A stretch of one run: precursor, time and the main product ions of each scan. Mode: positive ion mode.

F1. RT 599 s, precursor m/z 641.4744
peaks = [(264.2554, 9), (280.2504, 4), (502.4959, 13), (518.4888, 3), (520.5057, 13), (579.4363, 3), (581.4525, 14), (582.4565, 7), (639.4595, 16), (641.4749, 100)]

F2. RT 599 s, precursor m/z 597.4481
peaks = [(339.1845, 5), (341.1996, 22), (342.2032, 5), (343.2142, 4), (579.4376, 5), (580.4402, 3), (594.4558, 4), (594.5468, 3), (595.4322, 50), (597.4468, 100)]

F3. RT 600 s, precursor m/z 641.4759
peaks = [(264.2553, 5), (280.2521, 2), (383.2120, 2), (385.2262, 3), (502.4962, 6), (520.5063, 7), (581.4539, 13), (582.4572, 6), (639.4592, 9), (641.4750, 100)]

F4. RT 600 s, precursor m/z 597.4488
peaks = [(310.2163, 5), (339.1848, 6), (341.2001, 31), (342.2024, 7), (343.2132, 10), (579.4366, 7), (594.4551, 5), (594.5312, 5), (595.4338, 70), (597.4476, 100)]

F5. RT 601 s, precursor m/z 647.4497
peaks = [(264.2551, 36), (280.2522, 13), (502.4957, 44), (503.4988, 15), (520.5062, 47), (521.5097, 18), (535.3227, 17), (644.4865, 9), (645.5049, 10), (647.4505, 100)]

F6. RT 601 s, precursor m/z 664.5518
peaks = [(133.0773, 23), (147.9906, 100), (173.1137, 18), (201.1457, 18), (542.4904, 66), (543.4913, 15), (560.4984, 75), (661.4926, 56), (662.4874, 33), (662.5176, 35)]

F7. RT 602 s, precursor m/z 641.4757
peaks = [(264.2550, 15), (280.2520, 10), (383.2118, 7), (385.2263, 8), (502.4952, 21), (520.5059, 24), (581.4515, 12), (638.5360, 7), (639.4594, 36), (641.4758, 100)]

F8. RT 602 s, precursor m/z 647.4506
peaks = [(264.2556, 43), (265.2595, 9), (280.2514, 15), (502.4959, 57), (503.4991, 17), (520.5062, 54), (521.5106, 24), (535.3212, 13), (645.5003, 15), (647.4503, 100)]

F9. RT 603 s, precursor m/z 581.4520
peaks = [(107.0596, 12), (211.1322, 11), (267.1979, 26), (284.2253, 10), (285.2102, 11), (323.1899, 11), (325.2036, 70), (326.2089, 20), (579.4374, 51), (581.4521, 100)]

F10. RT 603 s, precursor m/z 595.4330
peaks = [(339.1857, 1), (341.1988, 1), (343.2144, 1), (592.4080, 1), (592.4756, 1), (592.6697, 1), (593.4127, 1), (595.4322, 100)]

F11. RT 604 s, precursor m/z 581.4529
peaks = [(107.0596, 17), (159.0957, 12), (211.1318, 12), (267.1975, 32), (284.2248, 14), (285.2104, 13), (325.2038, 100), (326.2072, 23), (579.4365, 16), (581.4524, 78)]

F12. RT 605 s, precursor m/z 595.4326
peaks = [(339.1837, 1), (341.1993, 1), (343.2162, 1), (592.4772, 1), (592.6756, 1), (593.4409, 1), (595.4328, 100)]

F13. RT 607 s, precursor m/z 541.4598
peaks = [(119.0611, 47), (145.0789, 53), (147.0945, 96), (159.0957, 92), (161.1127, 51), (173.1118, 57), (197.1147, 45), (211.1315, 67), (267.1974, 100), (285.2096, 62)]

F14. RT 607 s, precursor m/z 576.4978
peaks = [(107.0591, 19), (133.0786, 9), (145.0793, 8), (147.0957, 10), (159.0975, 14), (267.1964, 12), (285.2091, 9), (295.1766, 47), (325.2038, 100), (535.3917, 15)]

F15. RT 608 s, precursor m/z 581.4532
peaks = [(107.0595, 16), (147.0949, 4), (159.0962, 7), (267.1988, 5), (325.2038, 100), (326.2075, 20), (327.2152, 4), (578.4464, 45), (579.4424, 30), (581.4519, 58)]

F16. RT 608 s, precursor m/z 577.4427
peaks = [(107.0594, 3), (159.0960, 2), (295.1760, 10), (296.1805, 2), (325.2040, 29), (326.2085, 2), (535.3984, 2), (575.4098, 3), (575.4530, 2), (577.4423, 100)]

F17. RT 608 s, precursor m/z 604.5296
peaks = [(147.0946, 91), (159.0957, 58), (173.1135, 44), (225.1465, 40), (267.1974, 68), (285.2095, 45), (315.1855, 56), (347.2105, 100), (601.4782, 83), (602.4844, 53)]

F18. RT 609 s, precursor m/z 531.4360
peaks = [(391.3108, 3), (407.3091, 2), (528.4075, 3), (529.2145, 1), (529.4206, 100), (531.4345, 96)]

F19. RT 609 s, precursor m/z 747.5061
peaks = [(184.0550, 96), (185.0573, 8), (251.0774, 39), (269.0893, 11), (308.1389, 10), (581.4543, 13), (684.5198, 12), (744.5399, 100), (745.5432, 59), (747.5048, 77)]

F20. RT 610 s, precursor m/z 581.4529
peaks = [(107.0599, 11), (133.0779, 5), (145.0790, 6), (267.1971, 5), (325.2040, 100), (326.2079, 20), (327.2172, 6), (578.4460, 12), (579.4376, 85), (581.4513, 77)]

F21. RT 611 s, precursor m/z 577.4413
peaks = [(107.0590, 14), (147.0963, 7), (267.1962, 8), (321.1688, 10), (323.1890, 26), (325.2036, 100), (574.4492, 11), (575.4106, 21), (575.4632, 16), (577.4398, 69)]

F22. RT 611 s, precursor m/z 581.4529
peaks = [(107.0587, 3), (211.1329, 3), (267.1968, 4), (323.1887, 5), (325.2038, 33), (326.2072, 6), (327.2185, 6), (578.4414, 5), (579.4370, 100), (581.4520, 72)]

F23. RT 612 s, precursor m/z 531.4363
peaks = [(109.0752, 2), (135.0949, 1), (262.2389, 20), (280.2535, 3), (403.3174, 1), (469.3596, 1), (528.4137, 2), (528.4580, 1), (529.4187, 25), (531.4358, 100)]

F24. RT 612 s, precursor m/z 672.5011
peaks = [(352.2528, 25), (355.2143, 6), (416.2532, 100), (417.2577, 22), (418.2503, 7), (608.4997, 8), (669.5116, 9), (670.5069, 8), (670.5509, 8), (672.4978, 39)]

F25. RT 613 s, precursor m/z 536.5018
peaks = [(94.0376, 3), (250.2393, 8), (256.2496, 3), (262.2399, 100), (263.2434, 22), (264.2484, 2), (280.2511, 19), (281.2547, 4), (518.4910, 3), (533.4473, 2)]

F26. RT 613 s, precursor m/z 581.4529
peaks = [(107.0593, 3), (121.0765, 2), (262.2412, 4), (323.1879, 6), (325.2041, 23), (326.2079, 6), (327.2209, 14), (578.4305, 3), (579.4364, 52), (581.4529, 100)]

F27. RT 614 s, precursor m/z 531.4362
peaks = [(69.0390, 3), (133.0779, 3), (135.0935, 3), (147.0934, 2), (250.2406, 8), (262.2401, 87), (280.2511, 13), (500.4760, 2), (529.4204, 58), (531.4365, 100)]

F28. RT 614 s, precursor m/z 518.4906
peaks = [(94.0396, 4), (119.0626, 3), (121.0772, 2), (245.2113, 2), (250.2379, 10), (251.2452, 2), (256.2491, 6), (262.2397, 100), (263.2432, 22), (280.2520, 20)]

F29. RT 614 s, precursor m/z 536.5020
peaks = [(94.0380, 3), (250.2394, 8), (256.2516, 4), (262.2397, 100), (263.2433, 20), (264.2496, 3), (280.2510, 17), (281.2543, 3), (282.2671, 2), (518.4894, 3)]

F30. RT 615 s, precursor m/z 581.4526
peaks = [(301.2059, 8), (321.1716, 5), (322.1744, 6), (323.1876, 32), (324.1931, 8), (325.2043, 23), (327.2179, 10), (578.4258, 29), (579.4354, 94), (581.4516, 100)]

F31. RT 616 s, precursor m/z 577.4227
peaks = [(196.0774, 3), (301.2067, 6), (321.1730, 17), (322.1743, 3), (323.1880, 14), (324.1923, 2), (325.2039, 4), (339.1834, 3), (575.4550, 3), (577.4218, 100)]

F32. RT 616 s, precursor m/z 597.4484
peaks = [(281.1767, 5), (309.2085, 7), (341.1996, 25), (343.2128, 6), (579.4354, 26), (580.4391, 9), (594.4655, 6), (594.5466, 8), (595.4401, 26), (597.4489, 100)]

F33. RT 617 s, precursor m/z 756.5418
peaks = [(274.1324, 5), (320.1383, 9), (361.2634, 8), (362.2681, 13), (584.3912, 4), (644.4160, 6), (696.5164, 9), (753.5425, 19), (754.5528, 6), (756.5421, 100)]

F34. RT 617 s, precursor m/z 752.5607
peaks = [(307.2871, 13), (320.1381, 21), (361.2652, 100), (362.2708, 34), (392.2858, 26), (495.2877, 22), (497.3055, 48), (498.3108, 11), (749.5553, 35), (750.5609, 21)]

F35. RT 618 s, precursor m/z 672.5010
peaks = [(352.2524, 47), (353.2596, 9), (416.2529, 95), (417.2572, 24), (608.5025, 24), (609.5004, 9), (669.4734, 11), (669.5071, 16), (670.5016, 47), (672.5003, 100)]

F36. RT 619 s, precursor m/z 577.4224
peaks = [(196.0763, 30), (301.2035, 8), (321.1762, 25), (323.1888, 48), (325.2076, 22), (574.4117, 7), (574.4536, 11), (575.4262, 27), (575.4611, 24), (577.4247, 100)]

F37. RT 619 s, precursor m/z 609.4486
peaks = [(133.0769, 1), (341.2002, 2), (351.1842, 2), (353.2003, 23), (354.2025, 5), (355.2127, 2), (357.2297, 1), (607.4282, 1), (607.4705, 1), (609.4484, 100)]

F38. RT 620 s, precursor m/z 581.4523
peaks = [(109.0736, 1), (323.1883, 5), (324.1957, 1), (325.2057, 6), (326.2059, 1), (327.2177, 4), (329.2374, 1), (578.4233, 3), (579.4382, 28), (581.4529, 100)]

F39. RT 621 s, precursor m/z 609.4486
peaks = [(351.1841, 1), (353.2001, 20), (354.2039, 4), (355.2123, 1), (607.4319, 1), (609.4484, 100)]

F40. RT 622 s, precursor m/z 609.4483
peaks = [(173.1112, 1), (225.1472, 1), (296.3211, 1), (351.1832, 1), (353.2002, 24), (354.2044, 5), (355.2130, 1), (549.4267, 1), (607.4351, 8), (609.4481, 100)]

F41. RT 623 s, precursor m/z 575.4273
peaks = [(133.0782, 1), (321.1728, 3), (333.1620, 1), (351.1681, 4), (463.2982, 26), (464.3044, 7), (465.3152, 1), (572.4801, 1), (573.4490, 5), (575.4270, 100)]

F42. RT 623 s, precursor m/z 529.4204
peaks = [(121.0756, 3), (148.0874, 2), (212.1473, 3), (276.2534, 3), (283.2509, 2), (403.3165, 2), (417.3348, 3), (473.3488, 2), (527.4015, 5), (529.4207, 100)]

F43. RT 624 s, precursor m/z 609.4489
peaks = [(145.0798, 2), (147.0953, 3), (159.0969, 3), (225.1494, 4), (253.1803, 3), (353.2001, 27), (354.2034, 7), (355.2119, 3), (607.4326, 10), (609.4486, 100)]

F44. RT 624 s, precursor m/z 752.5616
peaks = [(203.1613, 12), (294.3029, 11), (307.2885, 8), (361.2662, 100), (362.2690, 35), (363.2739, 8), (392.2819, 24), (611.5358, 9), (749.5324, 8), (752.5526, 9)]

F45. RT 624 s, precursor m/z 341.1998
peaks = [(123.0929, 8), (157.0774, 6), (159.0952, 5), (175.0961, 6), (179.0835, 5), (201.1452, 7), (209.0631, 11), (227.1684, 6), (339.1861, 13), (341.1995, 100)]

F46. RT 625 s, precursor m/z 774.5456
peaks = [(120.9420, 22), (163.9880, 65), (184.0557, 55), (633.5204, 29), (731.5001, 80), (732.5035, 45), (771.5820, 27), (771.6271, 35), (772.5764, 71), (774.5440, 100)]

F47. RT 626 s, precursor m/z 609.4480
peaks = [(145.0795, 5), (159.0964, 4), (225.1485, 5), (341.1996, 6), (353.2001, 32), (354.2051, 9), (355.2137, 6), (607.4371, 6), (607.4601, 6), (609.4481, 100)]

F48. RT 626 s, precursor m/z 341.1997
peaks = [(145.0771, 5), (149.0742, 5), (156.0698, 6), (159.0177, 5), (169.0820, 6), (205.0644, 6), (339.1882, 11), (341.1994, 100)]

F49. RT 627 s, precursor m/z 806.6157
peaks = [(104.0819, 1), (147.0939, 1), (184.0551, 9), (196.0568, 1), (355.1788, 1), (496.3278, 1), (802.6281, 1), (803.6264, 4), (804.6147, 2), (806.6155, 100)]

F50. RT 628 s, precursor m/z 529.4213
peaks = [(93.0426, 11), (135.0948, 7), (142.0981, 6), (147.0957, 18), (275.1873, 11), (429.3272, 70), (513.4275, 8), (527.2357, 8), (527.4052, 30), (529.4190, 100)]

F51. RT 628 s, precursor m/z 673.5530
peaks = [(147.0945, 15), (159.0954, 12), (161.1128, 12), (381.3457, 33), (417.3010, 28), (418.2712, 16), (610.5200, 15), (670.5088, 18), (670.5461, 13), (673.5450, 100)]

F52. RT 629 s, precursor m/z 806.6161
peaks = [(184.0540, 3), (803.6217, 1), (804.6307, 1), (806.6157, 100)]

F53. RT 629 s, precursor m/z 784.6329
peaks = [(259.2291, 20), (276.2563, 100), (277.2587, 20), (294.2675, 12), (328.3109, 19), (424.3725, 17), (586.5547, 38), (587.5579, 18), (604.5652, 19), (766.6220, 16)]

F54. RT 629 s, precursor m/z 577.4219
peaks = [(321.1729, 2), (322.1733, 1), (323.1858, 1), (325.2047, 1), (339.1873, 1), (575.4225, 1), (575.4622, 1), (577.4214, 100)]

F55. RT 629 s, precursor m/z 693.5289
peaks = [(353.2235, 1), (411.2667, 4), (412.2701, 1), (691.4897, 1), (693.5285, 100)]

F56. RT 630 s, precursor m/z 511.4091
peaks = [(88.0475, 8), (136.0183, 8), (238.1682, 13), (256.2500, 37), (283.2494, 23), (356.3828, 15), (508.5477, 7), (508.5815, 21), (509.5825, 10), (511.4095, 100)]

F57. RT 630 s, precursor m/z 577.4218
peaks = [(321.1750, 1), (325.2037, 2), (339.1851, 1), (575.4216, 1), (577.4213, 100)]

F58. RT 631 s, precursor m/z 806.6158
peaks = [(184.0526, 2), (496.3163, 1), (738.5699, 1), (739.5729, 1), (803.6223, 2), (804.6270, 1), (806.6150, 100)]

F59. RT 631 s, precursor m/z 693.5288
peaks = [(121.0765, 1), (383.3571, 1), (411.2658, 4), (412.2660, 2), (651.4874, 1), (690.5051, 1), (690.5678, 1), (691.5007, 1), (691.5431, 1), (693.5291, 100)]

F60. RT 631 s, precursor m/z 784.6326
peaks = [(259.2301, 16), (276.2564, 100), (277.2593, 20), (328.3117, 22), (424.3745, 15), (586.5544, 33), (587.5617, 20), (588.5697, 9), (604.5665, 17), (766.6171, 9)]

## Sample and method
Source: Sarcophyton glaucum
Instrument: maXis
Run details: material: soft coral, dried; method: C18 reverse phase, ESI positive, maXis; setting: marine, 5-30 m depth; extract: dichloromethane-methanol (1:1)
Title: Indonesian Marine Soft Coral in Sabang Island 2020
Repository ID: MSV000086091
